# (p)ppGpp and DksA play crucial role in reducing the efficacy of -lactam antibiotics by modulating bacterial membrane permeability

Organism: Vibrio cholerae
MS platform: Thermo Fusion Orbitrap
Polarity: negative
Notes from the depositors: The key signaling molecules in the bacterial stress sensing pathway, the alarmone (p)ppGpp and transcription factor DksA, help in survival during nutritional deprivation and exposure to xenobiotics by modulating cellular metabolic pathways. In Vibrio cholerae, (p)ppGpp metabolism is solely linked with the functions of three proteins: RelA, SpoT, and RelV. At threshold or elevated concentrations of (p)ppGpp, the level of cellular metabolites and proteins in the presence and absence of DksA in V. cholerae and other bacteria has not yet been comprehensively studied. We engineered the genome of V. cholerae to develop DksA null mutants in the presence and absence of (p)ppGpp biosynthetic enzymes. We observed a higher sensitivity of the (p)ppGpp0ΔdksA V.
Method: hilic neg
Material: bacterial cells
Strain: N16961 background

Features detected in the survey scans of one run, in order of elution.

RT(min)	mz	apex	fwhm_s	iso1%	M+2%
3.01	171.0662	3.6e4	9	-	-
3.01	327.0948	3.2e4	7	-	-
3.01	329.1833	3.2e4	5	-	-
3.01	485.2731	3.1e4	7	-	-
3.01	444.2466	3.0e4	7	-	-
3.01	185.9939	3.0e4	5	-	-
3.01	132.0301	2.9e4	5	-	-
3.01	129.0192	2.9e4	14	-	-
3.01	165.0226	2.8e4	7	-	-
3.01	315.1677	2.4e4	5	-	-
3.01	345.1782	2.1e4	7	-	-
3.01	328.1880	2.1e4	7	-	-
3.01	163.0611	1.9e4	11	-	-
3.01	102.0195	1.9e4	9	-	-
3.01	292.1305	1.9e4	9	-	-
3.01	99.0450	1.9e4	11	-	-
3.01	430.2310	1.7e4	5	-	-
3.01	143.0348	1.7e4	7	-	-
3.01	159.0298	1.1e4	11	-	-
3.01	127.0763	1.0e4	14	-	-
3.01	126.0195	9.2e3	9	-	-
3.01	156.0665	8.1e3	11	-	-
3.01	324.9058	8.1e3	12	-	-
3.01	189.0404	8.0e3	7	-	-
3.01	397.2458	7.9e3	9	-	-
3.01	471.2828	7.5e3	9	-	-
3.01	93.0344	6.1e3	161	-	-
3.01	326.9030	4.7e3	11	-	-
3.04	227.1402	4.1e4	14	-	-
3.04	392.1830	3.8e4	9	-	-
3.04	298.1774	3.5e4	7	-	-
3.04	236.0566	2.9e4	7	-	-
3.04	304.1516	2.7e4	9	-	-
3.04	192.0336	2.3e4	7	-	-
3.04	203.1037	2.1e4	7	-	-
3.04	457.2671	1.9e4	7	-	-
3.04	252.9703	1.4e4	12	-	-
3.04	314.1724	1.4e4	7	-	-
3.04	151.0260	1.4e4	11	-	-
3.04	234.9992	1.1e4	16	-	-
3.04	294.1229	9.2e3	11	-	-
3.04	199.9693	8.3e3	12	-	-
3.04	130.0508	8.1e3	20	-	-
3.04	169.8771	7.8e3	46	-	-
3.04	165.0321	7.8e3	12	-	-
3.04	406.9495	7.1e3	140	-	-
3.04	276.9659	7.0e3	12	-	-
3.04	239.0598	5.1e3	25	-	-
3.07	135.8947	4.2e4	16	-	-
3.07	132.9001	2.3e4	16	-	-
3.07	406.1987	1.3e4	7	-	-
3.07	372.2758	8.4e3	128	-	-
3.07	400.8356	8.4e3	14	-	-
3.07	72.9929	7.9e3	21	-	-
3.07	435.1522	7.7e3	16	-	-
3.07	223.0824	7.2e3	25	-	-
3.07	178.9518	6.8e3	7	-	-
3.07	372.9885	6.4e3	158	-	-
3.07	82.0296	5.6e3	11	-	-
3.07	113.0355	5.1e3	11	-	-
3.09	141.9236	3.0e4	144	-	-
3.09	358.1986	2.6e4	11	-	-
3.09	301.1519	2.2e4	9	-	-
3.09	243.0277	2.2e4	11	-	-
3.09	127.0399	1.9e4	12	-	-
3.09	277.9922	1.4e4	14	-	-
3.09	296.1002	1.4e4	16	-	-
3.09	375.1312	1.3e4	25	-	-
3.09	136.8928	1.2e4	12	-	-
3.09	332.1617	1.2e4	11	-	-
3.09	332.0778	1.1e4	14	-	-
3.09	164.0716	1.0e4	34	-	-
3.09	294.1793	9.9e3	145	-	-
3.09	244.9824	8.7e3	53	-	-
3.09	160.9113	8.6e3	48	-	-
3.09	114.9801	8.2e3	9	-	-
3.09	255.0888	7.6e3	23	-	-
3.09	380.8894	7.2e3	97	-	-
3.09	242.2208	6.2e3	25	-	-
3.09	206.1631	5.9e3	11	-	-
3.09	118.0409	5.6e3	85	-	-
3.09	645.4504	5.5e3	16	-	-
3.09	185.0819	5.0e3	32	-	-
3.12	411.1079	2.7e4	11	-	-
3.12	98.9667	2.4e4	21	-	-
3.12	480.5622	2.2e4	18	-	-
3.12	191.1077	2.1e4	122	-	-
3.12	556.4922	2.1e4	12	-	-
3.12	173.0567	1.7e4	9	-	-
3.12	314.7311	1.6e4	12	-	-
3.12	312.7338	1.3e4	9	-	-
3.12	339.2001	1.2e4	37	-	-
3.12	361.7133	1.2e4	11	-	-
3.12	690.3809	1.1e4	12	-	-
3.12	126.0171	1.0e4	37	-	-
3.12	240.7982	1.0e4	11	-	-
3.12	478.5652	9.7e3	11	-	-
3.12	158.9117	9.7e3	30	-	-
3.12	238.8011	9.4e3	21	-	-
3.12	628.4273	8.8e3	11	-	-
3.12	413.1051	8.4e3	9	-	-
3.12	262.0182	8.3e3	14	-	-
3.12	348.9254	7.5e3	37	-	-
3.12	190.8611	6.9e3	21	-	-
3.12	408.9465	6.5e3	50	-	-
3.12	386.6663	6.2e3	9	-	-
3.12	491.6075	6.1e3	7	-	-
3.12	118.9693	5.1e3	20	-	-
3.12	287.7808	5.0e3	9	-	-
3.15	94.9249	4.9e4	16	-	-
3.15	325.1845	4.4e4	144	21	-
3.15	260.7616	3.8e4	14	-	-
3.15	406.6297	3.2e4	14	-	-
3.15	408.6269	2.6e4	14	-	-
3.15	482.5595	2.5e4	14	-	-
3.15	242.9855	2.4e4	82	-	-
3.15	320.0850	2.4e4	16	-	-
3.15	318.7202	2.3e4	14	-	-
3.15	242.0436	2.1e4	7	-	-
3.15	467.2441	1.8e4	39	39	-
3.15	554.4948	1.4e4	11	-	-
3.15	706.3547	1.3e4	11	-	-
3.15	186.8285	1.2e4	30	-	-
3.15	616.4479	1.2e4	11	-	-
3.15	357.7189	1.2e4	11	-	-
3.15	632.4221	1.2e4	11	-	-
3.15	630.4247	1.2e4	11	-	-
3.15	464.5875	1.1e4	9	-	-
3.15	285.7833	1.1e4	12	-	-
3.15	168.8575	1.1e4	11	-	-
3.15	283.7862	1.1e4	12	-	-
3.15	542.5153	1.1e4	11	-	-
3.15	388.6640	1.1e4	11	-	-
3.15	538.5206	1.0e4	11	-	-
3.15	560.4867	1.0e4	9	-	-
3.15	708.3520	9.9e3	11	-	-
3.15	212.0751	9.5e3	28	-	-
3.15	166.8605	9.3e3	11	-	-
3.15	433.6486	9.1e3	11	-	-
3.15	507.5813	9.0e3	11	-	-
3.15	300.7491	8.4e3	11	-	-
3.15	316.7283	8.4e3	9	-	-
3.15	509.5786	8.2e3	9	-	-
3.15	372.2143	8.1e3	11	-	-
3.15	125.0467	7.9e3	11	-	-
3.15	372.6897	7.8e3	9	-	-
3.15	96.0089	7.4e3	51	-	-
3.15	394.6499	7.4e3	11	-	-
3.15	382.8864	7.4e3	165	-	-
3.15	207.1391	7.0e3	16	-	-
3.15	280.8118	6.9e3	11	-	-
3.15	511.5758	6.9e3	7	-	-
3.15	435.6460	6.8e3	11	-	-
3.15	282.8090	6.7e3	9	-	-
3.15	338.6890	6.2e3	9	-	-
3.15	200.1737	5.9e3	32	-	-
3.15	990.1054	5.8e3	7	-	-
3.15	370.9914	5.7e3	21	-	-
3.15	412.6216	5.5e3	7	-	-
3.15	86.0245	4.8e3	9	-	-
3.18	119.9468	4.5e4	12	-	-
3.18	330.6998	4.1e4	14	-	-
3.18	484.5568	2.2e4	14	-	-
3.18	336.6916	2.0e4	14	-	-
3.18	137.9178	2.0e4	18	-	-
3.18	162.9398	1.9e4	14	-	-
3.18	359.7160	1.6e4	18	-	-
3.18	121.9439	1.6e4	12	-	-
3.18	392.6525	1.6e4	12	-	-
3.18	540.5177	1.5e4	12	-	-
3.18	215.0327	1.5e4	9	-	-
3.18	558.4894	1.5e4	11	-	-
3.18	404.6325	1.4e4	11	-	-
3.18	688.3835	1.3e4	11	-	-
3.18	466.5847	1.3e4	11	-	-
3.18	91.0300	1.2e4	200	-	-
3.18	177.0920	1.1e4	43	-	-
3.18	279.2332	1.1e4	145	-	-
3.18	265.1482	1.1e4	55	-	-
3.18	246.0443	1.0e4	14	-	-
3.18	614.4509	1.0e4	9	-	-
3.18	468.5824	9.8e3	11	-	-
3.18	764.3134	8.9e3	7	-	-
3.18	248.1739	8.7e3	190	-	-
3.18	139.9754	8.6e3	160	-	-
3.18	322.0814	8.5e3	16	-	-
3.18	704.3573	8.4e3	11	-	-
3.18	686.3867	8.4e3	9	-	-
3.18	346.9282	8.3e3	35	-	-
3.18	209.8535	8.3e3	11	-	-
3.18	343.7420	8.2e3	12	-	-
3.18	702.3598	7.6e3	9	-	-
3.18	416.8475	7.1e3	43	-	-
3.18	544.5127	6.7e3	9	-	-
3.18	660.4615	6.1e3	21	-	-
3.18	341.7448	6.0e3	7	-	-
3.18	118.9268	5.6e3	11	-	-
3.18	173.0042	5.0e3	21	-	-
3.18	248.8300	4.8e3	7	-	-
3.18	211.8508	4.7e3	9	-	-
3.21	146.9658	2.8e4	14	-	-
3.21	266.7961	1.2e4	12	-	-
3.21	692.3786	9.9e3	11	-	-
3.21	96.9219	7.6e3	12	-	-
3.21	988.1089	7.0e3	9	-	-
3.21	986.1115	6.8e3	7	-	-
3.21	310.8981	6.3e3	14	-	-
3.21	314.8850	6.3e3	9	-	-
3.21	302.8669	6.1e3	7	-	-
3.21	243.0063	5.2e3	30	-	-
3.24	276.8249	1.4e4	12	-	-
3.24	162.8421	9.1e3	9	-	-
3.24	95.0249	7.6e3	222	-	-
3.24	278.8221	6.6e3	7	-	-
3.24	208.9346	5.1e3	20	-	-
3.27	488.8714	4.0e4	35	-	-
3.27	564.8012	2.0e4	25	-	-
3.27	566.7984	1.5e4	35	-	-
3.27	638.7340	1.2e4	25	-	-
3.27	472.8975	1.2e4	34	-	-
3.27	640.7313	1.1e4	9	-	-
3.27	526.8453	1.0e4	7	-	-
3.27	182.0571	8.1e3	11	-	-
3.27	397.0801	7.7e3	37	-	-
3.27	352.0512	7.4e3	34	-	-
3.27	674.7105	6.2e3	7	-	-
3.30	490.8687	4.0e4	35	-	-
3.30	452.9127	3.7e4	35	11	42
3.30	450.9155	2.9e4	35	12	-
3.30	492.8659	1.8e4	35	-	-
3.30	474.8946	1.4e4	34	-	-
3.30	498.9003	1.2e4	30	-	-
3.30	408.9937	1.0e4	34	-	-
3.30	548.8272	8.9e3	34	-	-
3.30	122.0327	7.9e3	172	-	-
3.30	391.2972	5.4e3	11	-	-
3.30	524.8480	5.0e3	30	-	-
3.30	515.8902	5.0e3	9	-	-
3.33	218.1035	2.8e4	9	-	-
3.33	796.9054	1.2e4	28	37	-
3.33	267.0316	9.7e3	28	-	-
3.33	868.8596	8.9e3	28	-	-
3.33	832.8825	7.6e3	25	-	-
3.33	792.9286	6.4e3	25	-	-
3.36	508.9289	8.8e3	34	-	-
3.36	385.0094	7.0e3	30	-	-
3.36	419.0225	6.3e3	25	-	-
3.36	108.0207	5.4e3	41	-	-
3.36	705.0195	4.9e3	25	-	-
3.36	908.8125	4.8e3	16	-	-
3.39	718.9966	2.4e4	28	-	-
3.39	418.9335	1.6e4	32	-	-
3.39	794.9077	1.2e4	23	-	-
3.39	512.9157	1.1e4	30	-	-
3.39	686.0201	9.7e3	25	-	-
3.39	870.8570	8.0e3	28	-	-
3.39	778.9343	6.7e3	23	-	-
3.39	834.8796	6.5e3	23	-	-
3.39	489.8746	5.8e3	16	-	-
3.39	906.8149	5.6e3	14	-	-
3.39	721.9968	5.6e3	23	-	-
3.39	703.0224	5.2e3	25	-	-
3.42	267.1289	1.8e4	27	-	-
3.42	426.9650	1.8e4	32	-	-
3.42	267.0220	1.6e4	16	-	-
3.42	344.0067	1.4e4	30	-	-
3.42	415.9422	9.3e3	34	-	-
3.42	441.9578	8.1e3	30	-	-
3.42	506.9706	6.3e3	28	-	-
3.42	429.9123	6.3e3	25	-	-
3.42	404.0018	5.0e3	16	-	-
3.42	741.0329	4.7e3	18	-	-
3.45	438.9833	2.9e4	32	-	-
3.45	400.9620	1.6e4	34	-	-
3.45	433.0381	1.3e4	28	-	-
3.45	532.9736	1.0e4	30	-	-
3.45	649.0580	8.2e3	25	-	-
3.45	733.0020	7.1e3	25	-	-
3.45	326.0357	6.9e3	28	-	-
3.45	434.9416	6.6e3	32	-	-
3.45	794.9267	5.7e3	27	-	-
3.45	165.0224	4.8e3	19	-	-
3.48	610.0908	2.0e4	27	-	-
3.48	705.0016	1.7e4	28	-	-
3.48	152.9957	1.2e4	7	-	-
3.48	445.1214	9.3e3	30	-	-
3.48	306.0446	8.9e3	27	-	-
3.48	391.9387	7.7e3	23	-	-
3.48	477.9344	6.3e3	32	-	-
3.51	449.0121	4.0e4	30	18	-
3.51	720.9937	2.3e4	28	-	-
3.51	398.9648	2.2e4	34	-	-
3.51	434.9963	2.1e4	30	-	-
3.51	327.0294	2.1e4	32	-	-
3.51	756.9521	2.0e4	27	24	106
3.51	522.9447	1.5e4	30	-	-
3.51	646.0677	1.4e4	25	-	-
3.51	575.1074	1.3e4	25	-	-
3.51	731.0042	1.3e4	28	-	-
3.51	687.0139	1.2e4	25	-	-
3.51	598.1501	1.0e4	21	-	-
3.51	669.0427	9.1e3	23	-	-
3.51	514.9131	8.4e3	32	-	-
3.51	722.9910	7.9e3	25	-	-
3.51	742.9757	7.5e3	27	-	-
3.51	723.9760	7.0e3	25	-	-
3.51	558.1399	6.7e3	18	-	-
3.51	546.9892	6.5e3	27	-	-
3.51	185.0568	6.1e3	16	-	-
3.51	574.8297	5.0e3	28	-	-
3.54	173.0818	2.4e4	12	-	-
3.54	270.0809	1.5e4	28	-	-
3.54	265.9155	1.3e4	23	-	-
3.54	268.2394	1.2e4	16	-	-
3.54	346.9997	9.8e3	32	-	-
3.54	740.9783	8.1e3	25	-	-
3.54	342.0034	6.8e3	30	-	-
3.54	955.0769	5.7e3	14	-	-
3.54	427.9153	5.5e3	21	-	-
3.54	747.0177	5.0e3	18	-	-
3.54	870.8363	4.7e3	14	-	-
3.57	424.9676	3.8e4	32	-	-
3.57	611.0841	3.1e4	27	23	-
3.57	631.0692	2.7e4	27	-	-
3.57	657.0720	2.4e4	27	23	-
3.57	304.0476	2.1e4	30	-	-
3.57	440.9806	1.4e4	32	-	-
3.57	951.1011	1.3e4	23	69	69
3.57	500.8975	1.1e4	30	-	-
3.57	447.0538	6.4e3	23	-	-
3.57	606.9063	5.6e3	30	-	-
3.60	645.0639	4.7e4	27	-	-
3.60	335.0611	3.8e4	30	-	-
3.60	877.1682	3.6e4	25	44	32
3.60	803.2356	1.8e4	21	45	-
3.60	463.0278	1.7e4	28	-	-
3.60	841.1911	1.6e4	23	35	-
3.60	915.1230	1.5e4	21	43	40
3.60	879.1447	1.2e4	19	37	-
3.60	667.0459	1.2e4	23	-	-
3.60	633.0660	9.9e3	23	-	-
3.60	724.9706	9.6e3	25	-	-
3.60	641.0978	7.4e3	21	-	-
3.60	780.9315	7.1e3	25	-	-
3.60	636.1062	7.0e3	25	-	-
3.60	451.0102	7.0e3	25	-	-
3.60	340.0725	6.6e3	12	-	-
3.60	710.0385	6.5e3	25	-	-
3.60	839.2120	6.3e3	19	-	-
3.60	953.0778	6.0e3	18	-	-
3.60	655.1136	5.7e3	23	-	-
3.60	715.0306	5.2e3	12	-	-
3.60	366.9989	4.6e3	25	-	-
3.63	349.0767	4.4e4	28	18	-
3.63	342.0095	4.0e4	32	-	-
3.63	720.9754	3.8e4	28	28	82
3.63	647.0609	3.6e4	28	21	-
3.63	557.1363	2.4e4	25	-	-
3.63	368.0252	2.2e4	35	-	-
3.63	267.0193	1.9e4	16	-	-
3.63	671.0877	1.6e4	25	-	-
3.63	593.1134	1.6e4	27	-	-
3.63	267.1142	1.5e4	23	-	-
3.63	706.9991	1.2e4	27	-	-
3.63	745.0201	1.0e4	23	-	-
3.63	348.9978	9.3e3	30	-	-
3.63	760.9469	9.2e3	25	-	-
3.63	345.0014	9.1e3	30	-	-
3.63	423.0093	8.8e3	30	-	-
3.63	798.9030	7.5e3	25	-	-
3.63	755.0488	6.9e3	23	-	-
3.63	265.9198	6.2e3	14	-	-
3.63	596.8772	6.1e3	30	-	-
3.63	866.8612	5.8e3	27	-	-
3.63	598.8746	5.3e3	30	-	-
3.66	380.9774	8.9e3	34	-	-
3.66	524.9422	8.6e3	30	-	-
3.66	632.0724	5.7e3	23	-	-
3.69	231.1351	3.2e4	12	-	-
3.69	601.9652	1.0e4	9	-	-
3.69	530.0116	1.0e4	12	-	-
3.69	418.1232	1.0e4	11	-	-
3.69	528.0324	8.8e3	11	-	-
3.72	565.9885	1.7e4	12	-	-
3.72	567.9853	1.6e4	11	-	-
3.72	456.0791	1.6e4	11	-	-
3.72	562.8041	1.2e4	32	-	-
3.72	417.9397	1.0e4	34	-	-
3.72	603.9623	9.4e3	11	-	-
3.72	492.0557	8.9e3	9	-	-
3.72	530.0294	5.7e3	7	-	-
3.72	282.0846	5.4e3	16	-	-
3.74	641.9185	8.2e3	9	-	-
3.74	714.6638	7.3e3	11	-	-
3.74	715.8509	7.2e3	9	-	-
3.74	674.7107	5.3e3	12	-	-
3.74	404.0020	5.1e3	11	-	-
3.77	227.1402	1.9e4	23	-	-
3.77	361.0091	6.8e3	32	-	-
3.80	296.1002	2.5e4	25	-	-
